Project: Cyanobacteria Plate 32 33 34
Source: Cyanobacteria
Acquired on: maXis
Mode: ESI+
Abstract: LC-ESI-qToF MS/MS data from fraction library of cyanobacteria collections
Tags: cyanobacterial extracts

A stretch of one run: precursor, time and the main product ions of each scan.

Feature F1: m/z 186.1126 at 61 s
(154.9935,100)  (153.9594,62)  (155.9907,46)  (167.9400,39)  (144.9877,35)  (136.9198,29)  (145.9874,26)  (123.9918,25)  (155.9553,21)  (182.9427,21)  (124.9902,20)  (146.9853,20)  (125.9885,18)  (137.9288,17)  (156.9469,15)  (152.9504,15)  (170.9637,15)  (134.9195,14)  (106.9819,13)  (169.9369,13)  (115.9851,12)  (126.9900,11)

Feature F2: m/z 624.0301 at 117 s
(622.0271,100)  (540.0104,14)  (393.9706,9)  (125.9908,8)  (331.9503,7)  (624.0327,6)  (291.9357,5)  (206.9716,5)

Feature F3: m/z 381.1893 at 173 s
(381.1862,100)  (151.0737,33)  (379.1736,30)  (345.1678,30)  (135.0811,25)  (147.0807,25)  (149.0602,25)  (347.1865,24)  (327.1580,23)  (163.0742,22)  (189.0882,21)  (167.0707,21)  (335.1468,20)  (117.0686,20)  (363.1765,19)  (175.0746,19)  (171.0788,18)  (145.1003,18)  (329.1737,17)  (159.1161,17)  (131.0856,17)  (149.0952,17)

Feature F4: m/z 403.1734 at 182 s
(403.1736,100)  (177.0867,15)  (401.1611,12)  (135.0839,11)  (193.0799,10)  (133.0620,10)  (161.0924,9)  (261.0702,8)  (105.0690,8)  (385.1648,8)  (149.0589,8)  (357.1326,8)  (301.1411,7)  (334.2003,7)  (177.1245,6)  (305.1708,6)  (209.1334,6)  (201.1255,6)  (159.0835,6)  (333.2089,6)  (107.0509,6)  (317.2195,6)

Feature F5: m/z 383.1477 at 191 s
(192.1390,100)  (119.0495,17)  (193.1422,11)  (383.1463,3)

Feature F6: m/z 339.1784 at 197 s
(158.1531,100)  (180.1361,33)  (305.1736,13)  (339.1743,12)  (107.0861,12)  (147.1147,10)  (159.1560,9)  (181.1398,8)  (207.0973,8)  (157.1024,8)  (149.0961,8)  (237.1500,7)  (153.0910,7)  (123.0455,7)  (181.1214,7)  (182.1178,7)  (163.1101,7)  (322.2438,7)  (123.0785,7)  (163.0736,7)  (275.1642,7)  (177.0902,6)

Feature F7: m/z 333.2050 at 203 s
(333.2020,100)  (315.1930,67)  (169.0999,45)  (185.1323,43)  (171.1166,40)  (331.1920,40)  (297.1833,37)  (143.0842,36)  (185.0895,33)  (161.0984,32)  (177.1261,32)  (191.1085,31)  (121.0645,29)  (313.1838,29)  (281.1978,29)  (147.0795,28)  (123.0784,27)  (149.0933,26)  (199.1109,26)  (131.0480,24)  (163.1482,24)  (213.1237,23)

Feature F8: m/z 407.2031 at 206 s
(214.1211,100)  (215.1225,39)  (407.2048,19)  (334.0819,11)  (119.0842,10)  (279.0843,10)  (221.1137,9)  (147.1195,9)  (253.1172,8)  (232.1352,8)  (327.1585,7)  (329.1700,7)  (135.0410,7)  (216.1260,7)  (405.2274,6)  (279.0486,6)  (349.0971,6)  (175.0723,5)

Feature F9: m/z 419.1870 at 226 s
(419.1867,100)  (339.1959,17)  (401.2106,12)  (231.1358,10)  (128.0600,10)  (247.0810,7)  (417.2057,6)  (105.0693,6)  (301.1807,6)  (175.1484,5)

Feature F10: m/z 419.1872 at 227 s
(419.1865,100)  (417.2536,8)  (339.1909,7)  (141.0658,6)  (151.1102,5)  (401.2191,5)  (402.2661,5)  (173.0945,4)  (383.2569,4)  (417.2196,4)  (119.0874,4)  (341.2077,4)

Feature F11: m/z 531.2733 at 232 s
(119.0852,100)  (531.2715,19)  (263.1284,14)  (133.0645,13)  (397.2003,9)  (120.0889,8)  (243.1031,8)  (411.1777,6)  (134.0691,6)  (111.0430,5)  (145.1010,5)  (199.1084,4)  (217.1228,4)  (264.1321,3)  (261.1103,3)  (135.0798,3)  (159.1149,3)  (157.0976,3)  (237.1706,3)  (307.1164,3)  (107.0854,3)  (151.0713,2)

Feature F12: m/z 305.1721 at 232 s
(204.1114,100)  (305.1717,28)  (236.0987,17)  (205.1181,14)  (245.1143,13)  (208.0596,12)  (107.0468,11)  (141.0234,10)  (107.0833,9)  (145.1033,9)  (271.1665,9)  (147.1120,8)  (109.0649,8)  (119.0844,8)  (149.0943,8)  (159.1149,8)  (289.1783,8)  (203.0996,7)  (201.1282,7)  (163.0728,7)  (199.0525,6)  (222.1214,6)

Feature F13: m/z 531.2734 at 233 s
(119.0851,100)  (531.2752,28)  (120.0894,12)  (145.0987,12)  (185.1326,11)  (135.0804,10)  (105.0679,10)  (263.1254,10)  (133.0660,10)  (157.0988,9)  (233.1176,9)  (307.1169,9)  (229.1539,9)  (247.1682,8)  (171.1124,8)  (397.1974,7)  (249.1086,6)  (187.1133,6)  (271.1772,6)

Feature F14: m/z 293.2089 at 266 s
(293.2083,100)  (105.0704,23)  (129.0697,21)  (237.1660,20)  (119.0854,19)  (291.1983,18)  (117.0713,16)  (274.1887,14)  (133.0995,13)  (176.1142,13)  (184.1223,13)  (131.0855,13)  (91.0553,12)  (273.1848,12)  (141.0697,12)  (157.1012,12)  (214.1258,11)  (255.1765,11)  (143.0840,11)  (173.1319,11)  (177.1272,11)  (183.1165,11)

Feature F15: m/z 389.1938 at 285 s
(309.2032,100)  (310.2066,29)  (194.1290,14)  (389.1927,11)  (149.0233,10)  (121.0614,10)  (191.0669,8)  (303.1192,8)  (223.1291,7)  (179.0634,6)  (117.0693,6)  (165.0517,5)  (221.1194,5)  (285.1478,4)  (211.0622,4)

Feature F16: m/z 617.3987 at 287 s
(331.1868,100)  (309.2038,56)  (332.1919,31)  (235.1300,23)  (165.0525,21)  (245.1128,16)  (313.1755,15)  (257.1112,15)  (310.2074,11)  (329.1709,9)  (333.2048,9)  (331.1377,9)  (307.1791,9)  (145.0258,7)  (231.0980,7)  (236.1331,7)  (285.1427,7)  (206.0882,7)  (191.0678,7)  (349.2083,6)  (205.0866,6)  (334.2063,6)

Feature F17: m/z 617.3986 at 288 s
(331.1880,100)  (309.2050,53)  (235.1299,39)  (257.1133,25)  (332.1921,24)  (165.0522,22)  (205.0841,18)  (245.1161,16)  (313.1741,16)  (285.1452,15)  (333.2018,13)  (191.0688,11)  (329.2036,11)  (310.2090,8)  (314.1873,8)  (335.1523,7)  (164.0808,7)  (311.1622,6)  (329.1698,6)  (246.1595,6)  (207.1011,5)  (243.1033,5)

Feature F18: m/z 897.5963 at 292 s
(325.1680,100)  (611.3825,87)  (343.1797,85)  (247.0855,81)  (229.0748,75)  (612.3863,45)  (211.0640,31)  (307.1584,31)  (383.1742,23)  (479.2667,22)  (344.1819,19)  (326.1703,18)  (361.1914,11)  (613.3884,10)  (257.1091,9)  (480.2713,9)  (384.1770,9)  (261.0992,8)  (308.1586,8)  (323.1530,7)  (575.3607,7)  (230.0791,7)

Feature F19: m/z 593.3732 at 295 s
(309.2051,100)  (310.2078,13)  (149.0938,13)  (291.1940,3)  (207.0989,2)

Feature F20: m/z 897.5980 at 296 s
(325.1703,100)  (611.3853,90)  (343.1803,90)  (247.0870,87)  (229.0757,63)  (307.1562,56)  (211.0631,43)  (383.1768,34)  (612.3826,33)  (479.2704,27)  (230.0790,19)  (344.1825,19)  (217.0743,18)  (326.1738,18)  (313.1732,16)  (323.1516,15)  (575.3568,14)  (248.0892,13)  (308.1628,13)  (480.2718,13)  (212.0671,10)  (243.0879,10)

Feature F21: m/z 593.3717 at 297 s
(309.2042,100)  (207.0993,49)  (310.2080,14)  (149.0943,7)  (208.1016,5)  (291.1944,4)  (325.1683,2)

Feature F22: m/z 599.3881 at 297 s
(291.1938,100)  (309.2039,40)  (310.2065,35)  (207.0993,30)  (292.1972,23)  (313.1767,18)  (208.1020,15)  (333.2028,12)  (311.2084,12)  (315.1946,6)  (314.1806,5)  (149.0941,4)  (209.1055,4)  (287.1618,3)  (334.2065,3)  (293.2070,2)

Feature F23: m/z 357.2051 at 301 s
(270.1601,100)  (229.1207,89)  (357.2046,34)  (271.1632,27)  (149.0569,14)  (230.1243,11)  (190.0970,8)  (216.1123,8)  (339.1907,7)  (159.0777,7)  (269.1507,6)  (261.1082,6)  (302.1491,6)  (189.0862,5)  (287.1619,5)  (203.1069,5)  (153.0479,4)  (215.1059,4)  (355.1859,4)  (233.1157,3)  (211.1477,3)  (272.1752,3)

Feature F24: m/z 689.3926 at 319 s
(357.2040,100)  (271.1304,45)  (339.1933,26)  (358.2089,18)  (353.2119,14)  (272.1358,11)  (231.1004,11)  (230.1281,7)  (340.1984,7)  (311.1608,5)  (190.0950,5)  (355.1926,4)  (375.2116,4)  (354.2196,3)  (305.2454,3)  (379.1831,3)  (259.1323,3)  (242.1235,3)  (176.0809,3)  (227.1035,2)  (193.0835,2)  (306.2500,2)

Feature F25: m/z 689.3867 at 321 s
(357.2040,100)  (339.1924,18)  (358.2076,18)  (190.0966,17)  (271.1308,9)  (231.0993,8)  (173.0930,8)  (353.2111,8)  (340.1980,4)  (219.0986,4)  (207.0992,4)  (189.0872,3)  (305.2455,3)  (359.2160,3)  (230.1244,3)  (191.1009,2)  (232.1017,2)  (259.1291,2)

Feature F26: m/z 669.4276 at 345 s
(357.2034,100)  (335.2201,75)  (359.2188,50)  (207.0991,42)  (193.0820,31)  (358.2070,21)  (151.0369,17)  (231.1003,15)  (271.1315,14)  (339.1918,13)  (191.0674,12)  (336.2264,11)  (360.2209,11)  (229.0839,9)  (247.1290,8)  (272.1320,8)  (311.1609,8)  (273.1477,7)  (232.1122,7)  (341.2096,7)  (233.1090,7)  (340.1977,7)

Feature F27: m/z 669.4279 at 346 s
(357.2038,100)  (335.2198,62)  (207.0969,53)  (359.2180,36)  (358.2044,33)  (339.1922,27)  (193.0813,23)  (233.1157,22)  (191.0674,19)  (336.2236,17)  (271.1321,17)  (340.1984,15)  (341.2053,14)  (208.1031,11)  (360.2192,10)  (247.1290,10)  (337.1071,9)  (669.4337,9)  (151.0375,9)  (384.2214,8)  (381.1652,8)  (343.2198,8)

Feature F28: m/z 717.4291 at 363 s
(383.2200,100)  (384.2207,28)  (257.1161,21)  (359.2193,17)  (365.2100,17)  (216.1124,11)  (381.2017,10)  (190.0977,9)  (380.1324,9)  (245.1132,8)  (175.0730,8)  (381.1346,7)  (233.1143,7)  (297.1448,6)  (191.0707,6)  (360.2217,6)  (341.2076,5)  (366.2115,5)  (171.1163,5)  (357.1995,5)  (385.2262,5)  (363.1914,4)

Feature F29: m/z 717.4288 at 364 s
(383.2203,100)  (257.1139,51)  (359.2193,36)  (384.2210,23)  (365.2135,18)  (216.1129,16)  (360.2195,13)  (341.2084,10)  (381.2000,10)  (231.0996,9)  (258.1202,8)  (175.0759,7)  (190.0947,7)  (366.2162,7)  (297.1447,6)  (335.1788,6)  (245.1115,6)  (161.0931,5)  (219.1072,5)  (243.0952,5)  (217.0854,5)  (382.2162,5)

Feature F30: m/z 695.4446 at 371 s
(191.0686,100)  (359.2200,97)  (360.2237,26)  (383.2192,23)  (192.0715,16)  (341.2079,16)  (357.2050,10)  (215.1418,8)  (361.2278,8)  (179.0665,8)  (385.2282,7)  (381.2045,6)  (342.2105,5)  (365.2092,5)  (175.1075,4)  (216.1482,4)  (217.0833,4)  (366.2097,4)  (384.2200,4)  (375.1898,3)  (363.1903,3)  (415.2472,3)

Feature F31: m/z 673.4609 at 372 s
(359.2195,100)  (191.0680,89)  (337.2364,59)  (360.2234,23)  (338.2370,16)  (341.2096,12)  (192.0718,10)  (149.0939,6)  (179.0674,6)  (361.2291,6)  (339.1917,4)  (337.1027,3)  (215.1400,3)  (231.0983,3)  (190.0936,3)  (335.2213,3)  (357.2017,3)  (263.1614,2)  (207.0969,2)  (338.1052,2)  (121.0264,2)  (165.0517,2)

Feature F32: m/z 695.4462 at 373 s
(359.2195,100)  (191.0674,89)  (383.2203,43)  (360.2224,36)  (341.2079,18)  (384.2218,10)  (253.1567,10)  (361.2322,9)  (192.0715,9)  (357.2044,5)  (366.2079,5)  (337.2346,4)  (365.2110,4)  (254.1630,4)  (190.0969,4)  (165.0504,4)  (208.0713,4)  (218.0875,3)  (231.1023,3)  (122.0274,3)  (358.2106,3)  (193.0811,3)

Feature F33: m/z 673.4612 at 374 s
(359.2180,100)  (191.0679,80)  (337.2343,80)  (235.1299,44)  (360.2219,38)  (361.2331,28)  (341.2090,20)  (338.2367,19)  (192.0715,16)  (231.0987,10)  (232.1420,8)  (271.1308,8)  (357.2038,8)  (342.2151,5)  (236.1376,5)  (163.0720,5)  (339.2401,5)  (343.2173,5)  (165.0514,4)  (258.1117,4)  (257.1129,4)  (215.1443,4)

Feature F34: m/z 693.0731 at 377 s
(691.0731,100)  (693.0745,84)  (423.2143,60)  (427.1133,31)  (225.1627,28)  (611.1485,25)  (282.1971,20)  (243.1765,18)  (223.1465,16)  (197.1309,16)  (363.1932,15)  (241.1625,15)  (424.2158,15)  (226.1685,15)  (175.1134,15)  (281.1907,14)  (299.2005,14)  (171.1184,14)  (300.2043,13)  (359.2233,13)  (199.1503,13)  (353.2050,12)

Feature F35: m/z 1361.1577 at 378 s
(691.0737,100)  (693.0700,81)  (611.1469,51)  (694.0757,33)  (692.0765,26)  (612.1585,18)  (551.1252,14)  (469.1214,12)  (427.1131,11)  (1361.1531,11)  (423.2149,11)  (281.1898,9)  (424.2130,7)  (483.2420,6)  (695.0864,6)  (710.0768,6)  (409.1040,6)  (565.1686,6)  (1359.1598,5)  (613.1526,5)

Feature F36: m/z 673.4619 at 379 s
(337.2357,100)  (359.2194,45)  (338.2367,23)  (360.2217,15)  (357.2042,15)  (177.1252,13)  (341.2077,12)  (361.2324,6)  (191.0684,6)  (319.2247,4)  (343.2248,4)  (255.1702,3)  (195.0979,3)  (273.1462,3)  (231.0987,3)  (195.1375,3)  (178.1288,2)  (339.2400,2)  (217.0829,2)  (151.0356,2)  (235.1337,2)  (358.2075,2)

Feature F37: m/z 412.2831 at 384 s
(412.2827,100)  (185.0809,47)  (337.2351,29)  (207.0981,20)  (217.0716,17)  (394.2714,15)  (198.0892,15)  (298.1774,14)  (269.1741,14)  (286.1770,12)  (268.1657,11)  (301.1634,9)  (240.1369,8)  (284.1626,7)  (186.0842,7)  (212.1050,6)  (285.1676,5)  (299.1795,5)  (199.0940,4)  (226.1175,4)  (312.1924,4)  (302.1675,4)

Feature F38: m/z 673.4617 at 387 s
(359.2181,100)  (337.2338,52)  (207.0982,41)  (360.2188,33)  (361.2352,27)  (338.2351,20)  (193.0856,16)  (341.2041,15)  (229.0802,15)  (357.2027,13)  (231.0972,11)  (151.0359,9)  (217.0835,8)  (233.1127,8)  (191.0650,6)  (208.1013,6)  (342.2204,6)  (339.2424,5)  (320.2276,5)  (319.2253,5)  (362.2412,5)  (379.3013,5)

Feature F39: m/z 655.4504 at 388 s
(338.2377,100)  (207.0990,91)  (337.2353,79)  (319.2241,56)  (208.1026,37)  (339.2401,30)  (341.2055,21)  (359.2188,14)  (320.2280,11)  (357.2015,10)  (343.2223,9)  (177.1251,7)  (342.2123,7)  (193.0836,6)  (209.1051,4)  (339.1975,3)  (262.2203,3)  (340.2392,3)  (358.2072,2)  (652.5099,2)  (303.2366,2)  (337.1278,2)

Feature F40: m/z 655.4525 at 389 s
(319.2254,100)  (207.0993,57)  (337.2348,57)  (338.2386,49)  (357.2026,26)  (320.2299,25)  (341.2075,22)  (208.1025,15)  (343.2260,11)  (339.2378,8)  (361.2366,8)  (342.2104,7)  (359.2213,7)  (337.1015,6)  (358.2047,5)  (209.1059,5)  (165.1272,4)  (360.2217,4)  (191.0692,4)  (310.1769,4)  (259.1278,4)  (193.0816,3)

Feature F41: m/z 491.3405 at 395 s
(301.1673,100)  (283.1587,91)  (491.3380,40)  (265.1472,33)  (475.2663,28)  (302.1722,27)  (341.2116,22)  (207.0970,22)  (221.1886,18)  (266.1532,17)  (284.1604,15)  (157.0482,14)  (476.2765,12)  (259.1383,10)  (395.1874,9)

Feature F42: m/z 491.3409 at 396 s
(283.1572,100)  (301.1693,67)  (265.1458,66)  (475.2628,65)  (221.1886,27)  (491.3440,26)  (284.1587,18)  (341.2107,18)  (267.0892,17)  (222.1933,16)  (341.1185,16)  (453.2796,16)  (254.0745,15)  (285.1594,13)  (302.1755,13)  (157.0483,12)  (393.1884,12)  (333.2372,11)  (476.2674,11)  (454.2811,11)  (283.2044,10)  (105.0727,10)

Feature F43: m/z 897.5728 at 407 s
(460.2827,100)  (334.1763,48)  (461.2874,41)  (294.1464,34)  (253.1442,24)  (198.0906,14)  (185.0807,11)  (335.1809,9)  (292.1649,8)  (254.1465,7)  (199.0970,7)  (282.1456,7)  (310.1854,7)  (442.2760,6)  (270.1450,6)  (462.2892,6)  (336.1789,6)  (374.2061,5)  (212.1033,5)  (295.1500,5)  (308.1566,5)  (293.1767,4)

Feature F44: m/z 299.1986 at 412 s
(299.1978,100)  (183.1363,23)  (251.2350,18)  (279.2310,15)  (169.1581,12)  (252.2391,11)  (263.2311,7)

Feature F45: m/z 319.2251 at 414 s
(319.2249,100)  (131.0851,6)  (221.1579,5)  (317.2122,5)  (107.0857,4)  (205.0599,4)  (199.1466,3)  (189.1665,3)

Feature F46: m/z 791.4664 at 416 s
(493.2768,100)  (494.2825,32)  (475.2666,22)  (341.2077,17)  (321.1799,16)  (476.2685,10)  (319.2195,6)  (495.2817,5)  (383.2089,4)  (393.1880,4)  (321.2444,4)  (394.1900,3)  (515.2587,3)  (342.2151,3)  (198.0940,3)  (359.2188,3)  (109.0632,3)  (157.0452,3)  (477.2901,3)  (322.2420,2)  (475.3455,2)  (322.1844,2)

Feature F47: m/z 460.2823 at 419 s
(254.1151,100)  (460.2803,38)  (442.2739,19)  (255.1170,17)  (242.1151,16)  (374.2126,15)  (199.0948,10)  (142.0599,10)  (321.1670,9)  (235.1329,9)  (306.1815,8)  (198.0865,8)  (213.1134,7)  (334.1705,6)  (303.1619,6)  (315.1673,5)  (256.1078,5)  (322.1747,5)

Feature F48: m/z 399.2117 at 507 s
(399.2107,100)  (172.0953,9)  (296.2899,5)

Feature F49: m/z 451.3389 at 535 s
(207.0997,100)  (149.0946,33)  (208.1039,14)  (291.1924,11)  (150.0937,7)  (292.2052,6)  (264.2057,5)  (433.3340,5)  (451.3323,5)  (235.1335,4)

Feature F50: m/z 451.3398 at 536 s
(207.0996,100)  (149.0954,23)  (208.0997,16)  (291.1925,14)  (177.1236,9)  (309.2052,7)  (233.1941,6)  (292.2006,6)  (254.0979,6)

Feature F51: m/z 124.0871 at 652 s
(124.0880,100)  (106.0620,5)

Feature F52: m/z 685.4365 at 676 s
(685.4346,100)  (497.2640,4)

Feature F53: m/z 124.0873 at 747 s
(124.0879,100)  (107.0602,5)
